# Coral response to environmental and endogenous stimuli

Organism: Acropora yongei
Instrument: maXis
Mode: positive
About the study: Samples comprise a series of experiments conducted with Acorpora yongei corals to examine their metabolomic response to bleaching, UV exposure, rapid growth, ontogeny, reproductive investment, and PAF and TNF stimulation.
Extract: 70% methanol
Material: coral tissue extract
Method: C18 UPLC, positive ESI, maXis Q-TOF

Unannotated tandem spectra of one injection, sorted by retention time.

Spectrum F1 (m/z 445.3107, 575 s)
(106.9487,179); (158.9645,377); (170.9597,145); (174.9431,194); (187.1169,201); (191.0191,205)
(192.0271,175); (221.0836,343); (226.9485,134); (243.9460,130); (303.1604,205); (345.9238,75)
(350.2793,145); (361.2324,142); (412.2239,97); (435.9181,138); (443.1991,183); (443.3110,999)
(443.3667,130)

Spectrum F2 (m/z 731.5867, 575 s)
(133.0306,63); (151.1283,62); (165.1243,57); (200.9518,95); (226.9543,55); (242.9182,59)
(243.0547,48); (252.8789,48); (281.2821,61); (326.8970,64); (336.9171,50); (377.3024,999)
(378.3048,435); (379.3037,94); (380.3071,50); (388.8974,51); (395.9899,71); (443.8697,57)
(458.3251,75); (459.3260,50); (466.5297,107); (467.5317,57); (500.4737,57); (504.3680,52)
(523.4786,56); (550.3942,52); (609.8663,52); (618.4628,51); (666.8680,53); (670.4705,68)
(675.5611,49); (727.9562,56); (728.3751,60); (728.7189,49); (729.4641,62); (729.5054,64)

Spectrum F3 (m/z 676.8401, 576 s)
(120.9898,184); (200.9541,487); (226.9554,595); (265.9680,173); (270.9764,166); (279.1134,177)
(283.9889,173); (295.1437,173); (321.1330,166); (336.9260,653); (360.1400,202); (373.1956,227)
(389.2978,177); (404.9127,999); (462.9040,184); (472.9115,314); (473.2894,184); (476.3685,162)
(541.3458,191); (556.3820,180); (565.3464,191); (582.8830,162); (592.4467,173); (594.3229,170)
(607.4631,285); (608.4485,270); (608.8788,202); (609.4506,202); (610.2989,213); (612.5773,170)
(614.4456,166); (615.4326,162); (631.4549,195); (673.0908,173); (673.4702,357); (674.4601,184)

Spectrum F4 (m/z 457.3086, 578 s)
(121.0970,999); (123.0452,588); (135.0743,459); (145.0210,623); (149.0972,600); (158.9684,517)
(171.0664,400); (177.0869,517); (182.1251,494); (203.0296,541); (215.0647,459); (228.1463,400)
(233.0704,353); (234.0822,635); (248.0913,764); (323.0688,376); (387.1527,611); (390.4412,376)
(391.3186,459); (419.3701,470); (438.3563,506); (440.3570,741); (443.3204,435); (454.4858,423)
(455.2880,423); (455.3390,517)

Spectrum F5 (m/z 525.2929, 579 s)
(140.9565,87); (164.0825,105); (177.0764,133); (184.8884,124); (191.1043,122); (197.9814,124)
(200.9478,181); (201.1595,118); (202.8992,92); (216.9449,102); (226.9574,102); (241.0791,85)
(265.0966,122); (269.1200,137); (283.0136,135); (311.8605,140); (343.1384,102); (359.4152,85)
(391.3186,63); (452.0580,68); (457.2052,113); (457.3241,999); (457.3925,68); (458.3308,148)
(469.3144,63); (479.3353,111); (480.3467,59); (483.0461,59); (483.3436,94); (484.2847,65)
(489.4753,74); (491.3395,79); (506.5782,65); (522.4635,65); (522.6047,395); (523.6028,209)

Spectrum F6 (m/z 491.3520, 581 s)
(117.0706,645); (162.9422,580); (200.9489,773); (215.7802,709); (216.9189,451); (218.9182,789)
(226.9486,693); (239.0745,645); (261.0292,515); (275.1341,950); (287.9327,645); (298.9128,741)
(336.8119,999); (347.2201,725); (375.1507,950); (375.2818,886); (419.3330,645); (424.1147,628)
(431.3645,532); (447.3518,757); (451.2158,628); (452.5315,580); (489.3398,677); (489.3763,805)

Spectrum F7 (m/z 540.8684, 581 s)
(129.9887,142); (144.9897,161); (158.9689,152); (189.0873,142); (195.0974,152); (198.9552,150)
(200.9530,999); (201.1819,63); (201.9532,84); (204.9879,139); (238.9022,65); (243.9425,112)
(244.2037,150); (259.2093,120); (265.9525,152); (288.2942,98); (310.9190,46); (320.1562,158)
(349.1884,112); (367.1758,122); (438.3184,84); (447.3644,125); (458.3459,95); (462.3597,57)
(470.3320,84); (474.3068,71); (474.3632,106); (475.1871,114); (475.3778,259); (476.3765,87)
(494.3655,98); (538.3903,90); (538.5888,139); (539.2542,117); (539.3579,103); (540.8636,117)

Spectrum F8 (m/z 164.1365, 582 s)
(93.0689,73); (108.0770,65); (115.0550,95); (118.0630,64); (119.0773,49); (119.1185,88)
(120.0791,150); (121.0826,104); (122.1062,67); (130.9951,94); (134.0966,632); (135.1029,999)
(136.1075,77); (148.1101,178); (149.1192,165); (149.9022,80); (150.1205,91); (162.1275,67)

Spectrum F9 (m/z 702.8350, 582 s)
(155.8593,66); (158.9636,123); (200.9572,57); (212.8924,55); (216.9214,63); (226.9508,999)
(227.9576,83); (232.9016,64); (243.9421,53); (294.9369,91); (310.3116,49); (353.2643,85)
(355.1971,70); (357.2103,57); (362.8483,53); (362.9266,153); (363.9218,51); (364.9119,60)
(403.2812,57); (409.3346,51); (430.8291,63); (430.9212,89); (431.9231,61); (464.8957,58)
(499.3286,51); (500.3297,52); (532.4075,60); (547.3804,51); (556.3990,52); (631.4282,73)
(635.4904,55); (636.4970,112); (638.4767,53); (699.4998,58); (700.5529,52); (700.8795,65)

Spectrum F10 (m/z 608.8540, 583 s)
(98.9218,143); (158.9622,180); (163.1096,100); (187.0863,108); (189.0924,160); (198.9521,119)
(200.9507,999); (211.0958,102); (221.1539,130); (226.9502,336); (227.1187,104); (227.9563,100)
(268.2711,143); (268.9343,251); (325.0312,97); (334.9693,97); (336.9241,191); (375.2233,108)
(389.3083,119); (393.3002,104); (403.1852,115); (403.3211,178); (405.3340,104); (441.8580,115)
(463.3437,180); (469.3198,186); (470.3075,130); (510.4176,117); (520.4170,100); (526.7697,100)
(541.3981,217); (543.3649,134); (551.4388,115); (574.3187,167); (605.4355,121); (606.4351,130)

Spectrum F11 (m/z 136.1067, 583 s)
(91.0545,52); (94.0851,56); (95.0741,48); (103.0560,54); (104.0484,85); (105.0608,54)
(106.0648,122); (107.0656,55); (109.0679,43); (117.0679,49); (118.0642,79); (120.0796,317)
(121.0873,999); (122.0915,59); (123.0942,68); (134.0965,93); (136.1106,445)

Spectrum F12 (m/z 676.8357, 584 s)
(158.9617,467); (200.9527,208); (226.9498,458); (284.9134,153); (306.2502,119); (327.0892,121)
(336.9221,428); (339.1848,163); (360.3342,121); (362.9272,146); (404.9128,999); (406.9169,119)
(419.2086,116); (430.8959,143); (433.3761,126); (435.0224,126); (445.2893,124); (448.3393,136)
(448.8957,116); (466.5133,124); (469.9153,151); (470.9470,143); (472.8976,581); (525.3894,119)
(529.4251,116); (541.3470,131); (541.3919,134); (563.3713,119); (602.4979,151); (607.4695,168)
(610.4769,143); (613.4209,119); (637.0172,141); (639.4255,119); (673.4476,190); (674.4606,180)

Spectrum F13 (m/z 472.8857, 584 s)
(123.9135,53); (129.9853,100); (134.9995,134); (183.1379,145); (197.9813,170); (200.9512,999)
(201.9530,324); (210.0699,134); (211.0026,128); (221.1561,92); (226.9530,181); (251.1208,100)
(254.0274,53); (265.9576,134); (267.0330,162); (272.0811,162); (294.9162,123); (336.9168,287)
(360.3266,170); (362.9152,117); (394.1914,109); (406.3270,89); (407.3386,248); (409.3574,103)
(433.2518,103); (434.2466,112); (444.1688,123); (453.3382,103); (468.3722,45); (469.3762,95)
(470.2821,106); (470.3309,251); (471.3462,246)

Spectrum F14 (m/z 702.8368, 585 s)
(158.9627,215); (217.9252,48); (226.9498,999); (227.9569,56); (228.9539,59); (266.9658,61)
(294.9373,191); (295.9402,51); (296.8585,52); (306.1644,71); (321.1679,90); (331.1632,53)
(336.9321,50); (352.9654,58); (362.9264,192); (363.9259,62); (369.8765,53); (386.1188,73)
(430.8855,61); (430.9146,210); (431.9207,54); (434.3395,52); (457.3149,50); (466.5410,99)
(471.3506,55); (485.6731,62); (515.3539,49); (517.3528,55); (518.3990,53); (610.7695,56)
(626.3956,56); (632.4736,48); (641.4711,58); (656.4490,55); (674.4168,51); (700.9644,74)

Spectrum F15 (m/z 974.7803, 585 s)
(200.9548,181); (202.0096,187); (226.9511,885); (310.1681,146); (352.9131,136); (362.9216,260)
(363.9318,197); (379.9415,174); (395.1538,152); (405.3303,152); (430.9118,999); (447.8903,133)
(450.9913,178); (467.5432,165); (498.8967,317); (504.3311,162); (566.8852,174); (567.8994,193)
(623.4156,146); (634.8824,184); (636.8892,143); (642.4713,152); (642.8648,162); (695.4218,162)
(702.0027,165); (702.8561,165); (768.3251,140); (796.8288,168); (838.6015,140); (840.5461,155)
(840.6096,155); (869.8484,162); (876.9533,159); (898.8054,143); (908.8329,133); (971.6389,168)

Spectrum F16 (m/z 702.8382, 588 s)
(110.1119,79); (158.9637,134); (159.0907,66); (164.0716,62); (177.0810,58); (206.9810,83)
(226.9500,999); (227.9509,67); (265.1409,84); (265.9581,66); (291.1931,65); (294.9380,102)
(295.0912,54); (333.9498,76); (336.9159,58); (353.9375,73); (361.9460,88); (362.9281,292)
(373.9671,57); (393.2998,69); (408.8752,75); (419.3643,70); (430.9138,193); (433.3065,57)
(435.3681,73); (467.5336,70); (479.1112,56); (498.8611,56); (533.3624,69); (543.4106,59)
(612.4121,64); (631.4402,65); (636.8076,57); (643.5601,60); (672.4426,67); (700.5204,82)

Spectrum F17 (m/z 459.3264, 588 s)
(99.0385,239); (184.8904,205); (205.0471,200); (216.9153,205); (226.9445,244); (238.2560,344)
(249.1855,261); (252.8810,289); (265.9679,261); (281.1641,261); (283.1331,250); (303.2006,255)
(391.3129,294); (393.2208,350); (396.9749,283); (403.2767,228); (415.1162,255); (453.2247,250)
(456.3399,189); (457.3211,999); (457.4119,216)

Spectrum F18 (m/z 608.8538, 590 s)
(151.1492,130); (158.9722,128); (161.0162,128); (187.1454,118); (194.1217,120); (200.9495,765)
(226.9497,352); (227.9552,128); (239.1038,146); (242.9225,151); (251.1204,130); (253.1397,151)
(265.9624,123); (276.9212,146); (301.0135,118); (303.1892,128); (306.2638,135); (336.9252,999)
(338.9424,116); (377.2943,139); (404.9116,458); (406.9244,132); (408.1900,149); (430.9016,116)
(471.3461,208); (472.3391,340); (472.9015,326); (502.3906,132); (505.3882,125); (533.3514,125)
(541.4065,118); (545.3589,132); (548.4261,118); (576.4022,161); (606.4385,390); (606.6908,123)

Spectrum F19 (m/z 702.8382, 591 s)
(158.9626,166); (226.9511,999); (227.0016,57); (227.9588,60); (245.1432,51); (253.1059,77)
(294.9412,49); (296.9369,52); (318.2282,50); (321.8633,57); (337.1069,59); (347.1488,55)
(362.9266,346); (363.9284,59); (379.1345,61); (391.1559,50); (413.2008,50); (430.8247,52)
(430.9123,130); (431.3412,51); (431.9035,69); (484.1736,51); (485.3976,59); (487.4107,50)
(488.3734,57); (495.4180,66); (499.0258,57); (500.4896,58); (514.8970,71); (544.8593,61)
(570.4046,53); (589.4788,92); (655.4490,50); (657.4580,75); (700.4844,55); (700.6420,68)

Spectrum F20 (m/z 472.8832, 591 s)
(130.9906,131); (132.9887,131); (135.0022,122); (145.1212,178); (184.0661,47); (197.0924,140)
(200.9507,271); (226.9446,175); (247.0918,117); (249.1039,140); (337.1069,84); (337.1654,122)
(403.3209,122); (405.3178,99); (406.3273,131); (407.2713,149); (408.7869,157); (413.2736,111)
(427.1808,149); (430.3044,151); (466.7596,70); (471.3418,999)

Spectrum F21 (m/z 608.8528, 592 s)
(176.1323,156); (184.0722,175); (200.9518,999); (226.9486,397); (260.1012,172); (266.9632,153)
(270.9647,144); (270.9863,184); (287.1603,144); (298.9201,172); (336.9251,843); (344.9548,162)
(362.9337,215); (378.9171,169); (391.3188,144); (398.8783,153); (404.9149,528); (405.9228,162)
(421.2758,162); (430.9175,222); (433.3665,156); (438.3732,165); (461.3468,172); (471.3398,590)
(472.3466,315); (472.8913,156); (473.3532,244); (475.3787,169); (505.3832,190); (536.4119,162)
(540.9061,147); (541.3817,184); (542.3826,159); (543.4279,156); (573.8485,206); (606.4102,206)

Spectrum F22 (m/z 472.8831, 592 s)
(158.9584,114); (159.0989,130); (159.1994,56); (197.9798,158); (200.9506,557); (223.1242,155)
(226.9492,145); (242.9368,114); (247.0956,164); (270.9843,148); (272.8056,108); (305.1284,80)
(334.8575,96); (336.2209,90); (340.1516,127); (395.1904,105); (405.3274,121); (406.4540,49)
(431.3553,186); (443.3206,148); (463.7437,99); (471.1661,74); (471.3383,999)

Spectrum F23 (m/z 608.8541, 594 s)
(129.9865,125); (158.9642,138); (177.0478,125); (197.1160,180); (200.9507,999); (201.9597,164)
(225.1149,170); (226.9522,366); (227.9516,167); (228.9924,154); (260.2399,170); (265.9670,246)
(268.9431,143); (270.9822,146); (317.0811,143); (326.8871,178); (336.0831,135); (336.9294,604)
(341.1332,196); (362.9325,201); (377.2907,297); (378.3042,140); (404.9190,514); (455.3615,135)
(463.3506,140); (469.9424,164); (471.3383,172); (472.9012,276); (473.3534,146); (499.4426,154)
(514.8843,223); (525.3348,127); (539.4042,151); (543.2752,146); (571.4190,207); (583.9005,154)

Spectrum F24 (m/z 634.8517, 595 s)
(86.8842,46); (158.9646,354); (161.1012,53); (165.0838,43); (185.0215,53); (201.9596,43)
(216.9255,46); (226.9511,999); (234.1224,44); (252.1555,40); (281.1426,54); (294.9366,75)
(298.9139,47); (316.2097,43); (333.2759,46); (350.1572,44); (360.8513,40); (362.9268,82)
(402.3048,55); (419.3484,78); (423.9114,49); (429.2549,41); (430.9088,71); (433.3822,53)
(463.3590,44); (548.3828,42); (567.3625,52); (567.4080,43); (569.4184,63); (571.4067,42)
(571.4542,47); (597.4480,62); (600.4678,49); (615.4571,46); (631.4259,65); (632.4099,41)

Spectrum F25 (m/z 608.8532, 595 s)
(129.9833,176); (158.9664,191); (165.0838,150); (173.0691,115); (200.9529,999); (202.9621,144)
(210.1150,127); (225.2612,139); (226.9514,367); (233.1155,188); (243.9496,118); (252.8763,124)
(265.9639,237); (277.1889,115); (287.2014,115); (291.9494,115); (298.9208,144); (307.1207,165)
(336.9252,188); (344.9703,141); (362.9184,141); (381.2944,141); (384.2341,179); (391.3078,144)
(430.3194,133); (459.3963,191); (462.1432,165); (473.3641,124); (475.3407,167); (483.3448,127)
(507.0096,127); (539.3809,179); (545.4620,147); (547.4067,121); (605.3202,139); (606.4512,124)

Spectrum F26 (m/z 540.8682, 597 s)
(129.9828,125); (135.0060,90); (158.9634,115); (198.9577,149); (200.9507,999); (201.9529,110)
(202.9553,95); (203.0063,107); (226.9515,225); (239.9149,90); (240.0074,105); (242.9393,122)
(265.9488,95); (269.9641,139); (289.1188,59); (289.2102,132); (310.9255,127); (320.8539,88)
(336.9268,181); (337.9262,66); (343.2370,64); (405.3520,154); (430.1809,127); (471.1559,110)
(473.3227,66); (473.3551,100); (473.3919,95); (475.2991,85); (475.3837,122); (477.3449,105)
(497.3960,90); (537.6138,95); (538.7958,83); (539.2764,73); (539.3549,78)

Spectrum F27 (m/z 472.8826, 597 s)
(107.9633,118); (134.9991,226); (135.0508,125); (143.0811,115); (149.0870,128); (158.9635,163)
(165.1289,171); (184.8879,93); (200.9527,999); (201.9557,161); (202.9468,161); (203.0574,110)
(205.0844,173); (226.9529,191); (242.9174,100); (249.1010,138); (249.9844,75); (254.2123,88)
(265.9603,110); (266.9623,115); (270.9693,135); (331.9639,128); (336.9203,125); (405.3218,196)
(406.3364,113); (407.3440,110); (413.2739,78); (413.4115,83); (415.1655,138); (417.2930,75)
(456.8381,113); (470.3845,110); (470.4780,100); (470.8061,108); (471.2466,85); (471.3348,236)

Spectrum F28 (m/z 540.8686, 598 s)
(129.9856,109); (132.9859,107); (133.9820,73); (135.0052,124); (158.9603,107); (161.0194,105)
(184.8864,120); (197.9770,95); (200.9512,999); (201.9499,142); (226.9508,91); (242.0247,103)
(252.8689,120); (265.9620,231); (268.9624,99); (279.2221,79); (281.2944,107); (322.1776,101)
(336.9279,77); (339.1490,87); (405.3462,89); (407.2914,97); (432.1724,109); (446.9593,138)
(454.3188,118); (459.3380,85); (469.2481,75); (471.3468,128); (472.3506,225); (475.3689,97)
(483.3463,93); (484.3619,87); (501.3537,91); (515.2448,103); (538.5921,79); (539.0356,85)

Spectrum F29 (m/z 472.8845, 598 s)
(135.0022,115); (158.9662,126); (161.0750,145); (163.0816,80); (197.9757,85); (200.9508,999)
(201.9527,54); (202.9495,115); (215.1369,111); (226.9509,87); (231.1372,115); (247.1133,108)
(265.9567,102); (267.9613,117); (269.9326,100); (276.9355,111); (290.8741,69); (296.1829,74)
(310.9252,95); (336.9267,171); (337.0704,104); (337.9223,69); (362.9313,54); (405.3360,80)
(406.3183,117); (430.3416,91); (440.7540,132); (447.9191,102); (471.2534,104); (471.3393,336)

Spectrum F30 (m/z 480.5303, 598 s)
(107.0594,953); (119.0098,768); (125.0996,999); (135.1109,600); (158.9678,692); (180.9473,907)
(198.9996,600); (211.0350,815); (226.9536,722); (307.1433,630); (334.1573,738); (347.2786,738)
(350.9674,738); (409.1773,676); (419.3483,937); (422.2346,784); (432.1021,615); (433.3648,569)
(438.5132,615); (441.2889,569); (460.3324,692); (477.9839,646); (478.3190,277)

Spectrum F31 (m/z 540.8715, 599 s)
(106.9499,145); (119.0897,90); (132.9814,85); (158.9627,110); (200.9502,999); (225.1874,133)
(226.9479,263); (230.9337,110); (265.9609,223); (268.9288,113); (270.9794,130); (301.0999,95)
(336.9219,326); (337.8516,88); (337.9232,128); (338.9462,148); (339.9509,93); (341.1629,113)
(383.3376,123); (403.1836,118); (404.9186,108); (405.3367,143); (406.3306,140); (418.3367,105)
(422.2412,98); (463.3246,180); (471.3364,731); (471.4347,100); (472.3384,213); (475.3534,108)
(497.2207,143); (510.3398,103); (536.8504,90); (539.2878,88); (539.3229,93); (539.3676,128)

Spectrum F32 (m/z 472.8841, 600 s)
(130.9831,63); (158.9646,60); (160.9673,87); (171.9957,62); (183.0085,94); (200.9513,574)
(201.9548,170); (202.9516,81); (223.1195,58); (224.8769,93); (225.9196,115); (226.9511,94)
(230.9306,63); (242.9474,89); (265.9654,74); (267.9604,117); (268.0907,72); (268.9353,87)
(294.9399,72); (302.1437,96); (310.9276,63); (311.9180,91); (336.9343,86); (346.2804,69)
(364.7940,91); (379.7767,55); (384.1953,87); (407.3341,125); (443.9251,87); (446.8736,77)
(468.0014,65); (470.3421,82); (470.3939,91); (470.4500,67); (471.2057,72); (471.3369,999)

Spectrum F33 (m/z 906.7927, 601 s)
(90.9765,179); (158.9641,364); (226.9479,705); (227.9831,150); (294.9285,317); (296.1007,162)
(309.1241,159); (310.8445,159); (323.2287,223); (336.9717,162); (362.9284,699); (363.9298,135)
(363.9633,138); (422.8850,156); (422.9218,147); (430.9131,999); (432.9197,170); (448.8715,141)
(451.3500,144); (478.1318,165); (498.9018,873); (505.4528,173); (518.2759,135); (547.4172,167)
(566.8916,452); (568.8988,153); (574.8431,176); (634.8804,226); (640.8622,156); (702.8773,162)
(750.8546,170); (759.2598,165); (770.5045,141); (789.4965,150); (838.8724,144); (861.7952,135)

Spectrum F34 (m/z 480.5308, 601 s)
(158.9628,357); (176.0682,500); (231.1251,488); (253.0489,297); (282.9691,416); (288.2968,428)
(301.1389,654); (337.0996,226); (347.2897,416); (350.9525,285); (411.1966,238); (419.2749,345)
(424.1301,405); (433.3523,511); (453.1699,690); (455.0147,369); (477.3749,369); (478.3581,690)
(478.5178,999)

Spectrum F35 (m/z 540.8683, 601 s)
(129.9853,103); (184.0715,90); (184.1039,121); (193.1200,97); (200.9517,999); (201.9555,77)
(202.9523,93); (215.1019,86); (226.9559,77); (243.9407,97); (265.9594,88); (268.9379,88)
(278.1788,99); (294.9272,127); (330.8513,108); (336.9268,674); (345.2528,77); (362.9161,134)
(378.9020,82); (390.3454,129); (404.0246,161); (404.9120,95); (405.3308,360); (406.3378,198)
(415.2300,90); (419.2260,116); (471.3389,97); (471.4148,108); (472.3294,110); (473.3597,82)
(475.3898,93); (478.3929,77); (537.6255,103); (538.3474,80); (538.6152,105); (540.8622,77)

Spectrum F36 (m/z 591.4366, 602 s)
(150.0679,208); (174.9557,145); (179.1035,175); (184.8880,151); (193.0815,154); (193.1202,151)
(207.1001,193); (208.1195,151); (215.0992,160); (221.1066,148); (226.9478,435); (237.1410,202)
(248.9816,151); (249.9251,148); (257.8968,169); (294.9309,154); (336.9282,151); (338.1787,175)
(347.1454,172); (349.1952,157); (362.9240,160); (390.3536,172); (419.3445,178); (429.3351,154)
(433.3610,157); (446.3835,154); (447.3679,148); (501.3432,157); (505.3858,166); (517.4114,163)
(527.3820,154); (547.4177,145); (555.4559,172); (571.4337,154); (588.4537,157); (589.4377,999)

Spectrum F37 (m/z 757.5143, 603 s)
(152.1100,266); (158.9627,280); (184.0737,215); (200.9537,533); (216.9266,224); (226.9514,999)
(235.1599,280); (244.9401,285); (263.2060,233); (278.1914,243); (335.0229,219); (339.1261,252)
(362.9179,350); (365.1708,248); (377.2178,233); (404.9131,486); (406.3310,238); (416.8690,229)
(420.8936,387); (430.9082,243); (431.2368,219); (457.3216,219); (471.3445,229); (486.3424,233)
(529.3885,243); (540.8979,229); (551.3249,313); (579.5129,219); (589.8446,360); (633.8417,266)
(668.4374,233); (676.8584,238); (682.8440,215); (687.4259,243); (693.4680,233); (755.4474,472)

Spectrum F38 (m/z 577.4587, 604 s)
(124.9947,462); (129.9898,346); (158.9599,245); (177.9530,374); (191.1031,306); (200.9748,469)
(218.9096,367); (226.9504,346); (237.0436,374); (273.1721,312); (279.1715,245); (304.9665,326)
(305.1611,251); (320.1830,265); (327.8996,279); (336.9198,238); (361.2679,326); (375.3261,367)
(378.9165,299); (406.9169,387); (429.1234,292); (455.3235,258); (460.3355,285); (461.3053,272)
(509.3651,272); (511.3613,401); (512.4195,326); (516.3961,333); (525.4214,306); (529.3656,251)
(557.4411,394); (567.3510,299); (574.4503,292); (575.3284,394); (575.3666,741); (575.4139,999)

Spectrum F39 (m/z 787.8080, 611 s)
(107.9675,174); (123.0427,160); (147.0071,190); (150.1217,200); (158.9650,250); (173.0788,154)
(200.9474,491); (226.9512,999); (228.9582,214); (243.9435,287); (265.9554,150); (311.9269,154)
(320.8471,150); (323.9130,147); (326.9035,147); (362.9234,481); (375.9410,184); (378.9170,230)
(430.9077,147); (432.9388,180); (447.8920,197); (472.9031,220); (498.9007,250); (514.8847,177)
(515.8920,254); (518.4897,147); (522.5990,190); (531.8754,160); (536.3921,147); (539.2722,147)
(558.8574,177); (559.3798,197); (566.8983,150); (586.4395,174); (606.8755,190); (626.8590,150)

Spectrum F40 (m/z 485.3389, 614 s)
(122.0621,375); (129.9856,395); (158.9627,187); (200.9527,978); (203.1025,385); (226.9505,552)
(233.0654,458); (419.3522,999); (423.3761,416); (443.2097,572); (482.5503,416); (482.8736,614)
(483.3547,635); (483.5386,333)
